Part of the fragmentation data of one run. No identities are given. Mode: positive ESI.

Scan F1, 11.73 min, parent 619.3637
47.904 (143) 89.914 (127) 97.098 (130) 103.078 (125) 115.075 (158) 123.048 (122) 137.055 (187) 137.990 (150) 141.088 (125) 176.061 (143) 198.077 (125) 210.120 (145) 242.279 (143) 273.197 (169) 277.187 (125) 283.173 (135) 293.101 (145) 305.196 (122) 364.144 (150) 425.136 (150) 437.293 (143) 448.290 (140) 483.490 (122) 485.324 (127) 487.327 (150) 530.376 (135) 550.445 (130) 557.487 (153) 570.958 (140) 573.358 (415) 575.378 (189) 579.459 (132) 616.379 (125) 617.413 (311) 617.451 (202) 619.364 (999)

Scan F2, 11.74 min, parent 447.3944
82.991 (95) 140.112 (80) 158.964 (45) 166.983 (63) 191.164 (50) 203.959 (63) 207.166 (52) 208.889 (52) 235.166 (70) 236.980 (41) 244.917 (41) 315.103 (51) 340.869 (47) 345.187 (66) 354.228 (70) 387.139 (62) 399.208 (65) 399.241 (121) 400.238 (32) 407.172 (65) 408.979 (70) 427.229 (52) 443.107 (70) 445.238 (999) 445.286 (77) 445.391 (99)

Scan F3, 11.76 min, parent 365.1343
54.032 (714) 80.943 (557) 90.976 (757) 150.135 (999) 184.227 (956) 200.142 (500) 242.242 (485) 282.311 (542) 324.313 (542) 349.307 (728) 363.201 (599) 365.131 (671)

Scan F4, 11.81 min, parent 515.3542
107.966 (78) 135.002 (104) 139.069 (68) 168.133 (127) 175.034 (113) 176.061 (188) 182.094 (88) 199.125 (82) 204.110 (135) 213.901 (90) 215.173 (78) 233.071 (100) 249.016 (80) 256.266 (176) 257.257 (106) 271.227 (135) 283.267 (174) 301.143 (92) 312.294 (84) 345.406 (111) 347.349 (86) 359.200 (119) 360.882 (143) 367.190 (125) 371.174 (106) 393.038 (98) 470.320 (90) 473.378 (74) 498.272 (115) 510.096 (92) 511.849 (68) 512.501 (90) 513.280 (76) 513.331 (90) 513.407 (117) 515.355 (999)

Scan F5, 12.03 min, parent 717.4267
87.042 (73) 101.064 (70) 121.065 (63) 132.100 (73) 133.085 (64) 135.078 (58) 148.966 (67) 151.116 (78) 162.045 (70) 166.129 (62) 175.031 (66) 193.115 (66) 227.956 (62) 239.230 (64) 247.247 (62) 260.162 (71) 292.225 (80) 371.166 (97) 407.198 (75) 457.770 (59) 488.324 (62) 497.138 (73) 497.280 (999) 498.281 (363) 498.358 (61) 499.281 (118) 514.615 (60) 515.294 (91) 515.378 (58) 517.004 (64) 613.438 (65) 649.401 (61) 677.148 (59) 677.510 (59) 715.390 (59) 717.426 (94)

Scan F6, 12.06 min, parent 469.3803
90.975 (543) 172.036 (510) 175.156 (619) 179.154 (717) 188.942 (489) 198.966 (543) 206.178 (423) 241.045 (434) 254.008 (445) 270.319 (423) 287.174 (456) 294.101 (369) 311.075 (565) 311.302 (684) 312.106 (630) 313.083 (467) 333.178 (662) 343.213 (348) 355.069 (369) 368.343 (380) 369.219 (489) 375.443 (684) 401.013 (434) 401.300 (413) 409.211 (630) 427.253 (445) 427.405 (597) 433.182 (630) 435.104 (489) 462.043 (434) 466.537 (662) 467.224 (554) 467.391 (456) 467.447 (380) 467.547 (586) 469.383 (999)

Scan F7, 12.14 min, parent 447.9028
62.904 (175) 90.975 (146) 107.966 (703) 125.050 (157) 140.067 (194) 148.033 (136) 158.963 (144) 161.014 (123) 162.128 (183) 174.939 (136) 175.033 (207) 175.958 (167) 176.065 (416) 178.900 (120) 189.168 (175) 198.977 (162) 203.923 (180) 225.104 (209) 226.948 (413) 243.945 (259) 269.951 (144) 287.162 (160) 308.672 (128) 327.306 (146) 335.182 (183) 385.257 (154) 389.239 (139) 392.395 (152) 400.231 (136) 444.687 (128) 445.239 (999) 445.306 (309) 445.411 (139) 446.244 (254) 446.326 (233) 446.364 (154)

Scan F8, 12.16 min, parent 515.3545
82.948 (120) 97.098 (149) 102.089 (109) 134.072 (163) 158.962 (192) 159.963 (144) 162.052 (112) 175.032 (125) 176.095 (168) 177.062 (112) 209.081 (173) 216.923 (115) 223.175 (109) 226.950 (117) 233.080 (117) 242.846 (141) 245.091 (152) 251.875 (149) 252.876 (176) 297.837 (168) 301.198 (136) 310.841 (120) 312.941 (160) 329.095 (160) 336.844 (141) 337.106 (186) 343.218 (141) 371.185 (141) 417.197 (120) 450.241 (112) 469.315 (152) 470.307 (165) 512.505 (173) 513.411 (205) 513.499 (136) 515.349 (999)

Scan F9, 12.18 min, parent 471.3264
116.052 (90) 117.050 (92) 132.967 (98) 135.003 (98) 136.974 (53) 176.064 (125) 184.888 (102) 199.097 (78) 206.885 (113) 216.914 (104) 219.982 (98) 226.211 (72) 233.152 (55) 242.951 (70) 244.939 (74) 246.234 (121) 250.955 (98) 267.809 (68) 288.170 (137) 319.079 (78) 343.122 (106) 362.216 (78) 385.175 (74) 389.223 (55) 390.829 (117) 393.179 (55) 409.385 (94) 411.165 (113) 415.429 (92) 439.216 (61) 451.423 (98) 468.265 (70) 468.549 (82) 469.370 (235) 469.423 (68) 471.327 (999)

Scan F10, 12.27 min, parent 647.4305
98.988 (829) 117.093 (692) 142.943 (556) 157.118 (670) 175.131 (590) 176.064 (658) 185.106 (681) 186.127 (874) 203.132 (726) 208.109 (829) 214.146 (771) 215.148 (987) 216.927 (511) 239.276 (636) 281.191 (556) 283.265 (533) 291.216 (511) 303.972 (613) 361.204 (601) 365.140 (511) 425.031 (500) 429.300 (579) 440.760 (579) 480.965 (567) 497.803 (692) 511.931 (647) 553.413 (511) 599.841 (715) 605.028 (567) 627.665 (636) 639.464 (556) 644.062 (590) 644.599 (999) 645.410 (658) 645.491 (715) 645.537 (670)

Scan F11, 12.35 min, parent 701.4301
90.975 (154) 107.967 (163) 132.101 (163) 140.143 (166) 171.135 (160) 176.064 (332) 177.116 (178) 189.074 (196) 193.915 (154) 226.948 (264) 228.148 (125) 233.166 (166) 343.290 (122) 362.931 (273) 421.234 (130) 439.240 (157) 459.219 (145) 467.200 (208) 471.440 (122) 487.326 (145) 488.406 (193) 501.377 (127) 513.238 (196) 601.500 (122) 619.387 (169) 631.391 (139) 642.390 (133) 645.373 (249) 646.358 (205) 684.531 (133) 698.526 (136) 698.949 (154) 698.988 (243) 699.219 (169) 699.468 (136) 701.433 (999)

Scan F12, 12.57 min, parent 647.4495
87.048 (193) 88.048 (112) 130.158 (149) 173.077 (110) 175.131 (129) 178.114 (120) 184.892 (124) 233.918 (118) 242.285 (114) 243.941 (139) 268.998 (114) 270.821 (110) 283.274 (106) 302.874 (131) 364.927 (116) 372.251 (108) 375.194 (120) 385.230 (131) 405.186 (112) 417.247 (118) 429.028 (153) 479.264 (116) 535.327 (999) 536.329 (338) 537.323 (143) 580.873 (106) 591.393 (559) 592.399 (180) 594.928 (110) 599.339 (129) 623.428 (141) 632.924 (149) 644.419 (149) 644.563 (118) 644.929 (137) 645.486 (253)

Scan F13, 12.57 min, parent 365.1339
90.975 (453) 91.077 (586) 154.124 (799) 158.962 (986) 160.177 (413) 161.016 (506) 161.885 (626) 164.914 (360) 166.160 (519) 172.030 (599) 175.039 (666) 188.786 (333) 224.141 (586) 264.101 (546) 294.720 (466) 308.707 (386) 324.321 (599) 349.317 (493) 363.159 (639) 363.214 (853) 365.134 (999)

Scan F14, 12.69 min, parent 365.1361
80.947 (354) 90.977 (369) 128.008 (333) 140.042 (390) 145.136 (999) 147.859 (283) 155.931 (312) 161.016 (283) 162.050 (631) 167.145 (397) 183.189 (595) 186.184 (269) 226.960 (262) 274.284 (503) 278.142 (418) 279.321 (425) 324.335 (298) 325.199 (283) 326.347 (404) 345.056 (234)

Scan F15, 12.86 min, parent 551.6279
176.066 (324) 185.154 (292) 197.077 (174) 199.094 (154) 226.968 (193) 258.247 (170) 270.242 (209) 271.141 (257) 276.979 (158) 289.958 (170) 290.185 (170) 296.302 (209) 297.151 (201) 299.183 (264) 300.350 (170) 313.188 (213) 314.190 (170) 318.880 (189) 329.236 (201) 347.107 (162) 367.178 (182) 369.043 (245) 383.277 (154) 383.328 (154) 386.198 (154) 417.376 (150) 435.201 (178) 449.306 (264) 452.163 (186) 481.264 (245) 532.494 (209) 544.631 (229) 545.332 (154) 548.572 (193) 550.091 (154) 551.629 (999)

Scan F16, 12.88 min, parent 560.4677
86.097 (287) 87.044 (999) 104.998 (431) 115.072 (339) 125.026 (287) 159.115 (398) 177.089 (431) 184.887 (353) 188.164 (411) 202.956 (327) 218.933 (287) 237.000 (418) 238.161 (294) 245.142 (372) 272.098 (333) 287.162 (320) 371.243 (327) 377.057 (314) 396.213 (477) 398.769 (300) 435.243 (274) 473.356 (333) 474.282 (320) 504.969 (281) 512.416 (418) 513.407 (300) 515.309 (901) 516.333 (601) 519.556 (314) 522.110 (333) 534.966 (294) 557.385 (405) 557.436 (444) 558.374 (568) 558.444 (307)

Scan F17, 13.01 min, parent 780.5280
117.091 (104) 118.086 (346) 118.125 (188) 119.089 (115) 123.088 (106) 157.107 (102) 175.036 (115) 201.119 (147) 203.123 (120) 206.140 (102) 306.135 (122) 356.214 (117) 408.879 (102) 417.238 (99) 424.793 (97) 428.192 (136) 452.789 (138) 495.261 (262) 496.269 (106) 497.274 (104) 507.128 (152) 551.324 (508) 552.334 (145) 553.330 (99) 607.386 (811) 608.397 (265) 609.386 (113) 610.406 (117) 625.390 (97) 645.464 (117) 659.267 (100) 663.448 (999) 664.456 (206) 665.446 (129) 777.563 (142) 778.542 (97)

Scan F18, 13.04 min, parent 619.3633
95.087 (141) 162.044 (110) 190.025 (90) 191.024 (128) 213.070 (103) 283.257 (101) 329.243 (96) 346.038 (69) 348.980 (76) 369.192 (132) 378.950 (105) 419.161 (74) 442.777 (164) 468.192 (96) 484.987 (72) 494.423 (99) 515.326 (72) 517.300 (85) 518.282 (78) 522.331 (72) 525.822 (130) 553.463 (137) 554.394 (90) 559.084 (101) 559.489 (132) 571.030 (103) 573.360 (128) 575.388 (107) 584.361 (96) 594.874 (125) 616.581 (110) 616.725 (119) 617.376 (107) 617.447 (85) 617.591 (92) 619.358 (999)

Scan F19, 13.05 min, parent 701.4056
118.093 (109) 120.009 (97) 132.107 (79) 142.936 (69) 158.972 (104) 175.131 (85) 216.148 (140) 226.950 (90) 255.158 (69) 294.931 (72) 363.928 (83) 387.739 (69) 442.827 (88) 447.714 (88) 451.985 (95) 478.390 (76) 479.325 (85) 495.288 (112) 496.255 (88) 499.328 (71) 528.391 (78) 552.336 (79) 564.952 (95) 571.658 (69) 607.388 (90) 620.413 (81) 633.289 (79) 685.436 (212) 685.495 (72) 691.394 (93) 698.406 (72) 698.448 (181) 699.334 (110) 699.407 (204) 699.464 (86) 701.404 (999)

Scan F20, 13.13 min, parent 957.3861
117.092 (60) 125.932 (72) 158.966 (77) 175.132 (93) 203.947 (74) 207.121 (112) 226.952 (999) 227.953 (71) 244.847 (78) 252.878 (63) 291.017 (59) 293.855 (91) 293.930 (75) 294.939 (131) 295.039 (63) 295.090 (74) 295.863 (62) 295.941 (60) 296.297 (72) 297.297 (77) 299.137 (63) 352.885 (63) 379.266 (71) 447.919 (65) 533.332 (62) 595.193 (66) 684.511 (66) 685.434 (221) 686.435 (94) 686.510 (59) 687.450 (86) 704.453 (63) 751.428 (68) 758.611 (62) 763.502 (84) 954.666 (62)

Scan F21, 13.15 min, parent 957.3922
90.977 (58) 137.898 (51) 145.083 (64) 158.963 (159) 177.926 (58) 186.138 (68) 199.165 (59) 207.900 (67) 226.951 (999) 227.966 (82) 252.101 (52) 262.914 (52) 291.145 (60) 292.150 (82) 293.065 (57) 294.939 (213) 296.218 (57) 296.290 (54) 297.084 (52) 311.937 (51) 379.846 (53) 415.699 (53) 420.887 (57) 422.879 (72) 425.061 (59) 438.294 (53) 439.206 (62) 464.914 (64) 507.139 (57) 556.847 (52) 556.988 (65) 598.855 (75) 608.369 (52) 685.431 (210) 686.436 (100) 686.555 (52)

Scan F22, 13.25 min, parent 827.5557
90.980 (156) 148.088 (245) 152.971 (163) 164.088 (104) 165.112 (999) 166.098 (522) 168.092 (124) 169.109 (106) 205.102 (113) 208.947 (104) 210.891 (102) 216.919 (126) 216.944 (106) 225.883 (119) 231.858 (113) 254.824 (113) 310.848 (121) 344.856 (132) 346.212 (102) 352.898 (167) 402.828 (108) 422.881 (121) 481.212 (102) 484.722 (111) 494.817 (100) 559.132 (171) 561.734 (119) 586.689 (111) 650.468 (124) 685.438 (119) 686.419 (193) 761.489 (121) 762.444 (113) 762.507 (331) 763.514 (243) 764.514 (126)

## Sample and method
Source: Pseudomonas aeruginosa
Mass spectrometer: maXis
Preparation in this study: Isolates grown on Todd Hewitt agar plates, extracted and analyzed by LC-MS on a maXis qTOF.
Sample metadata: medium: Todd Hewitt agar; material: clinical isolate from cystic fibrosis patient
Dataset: CF Strains Todd Hewitt Agar
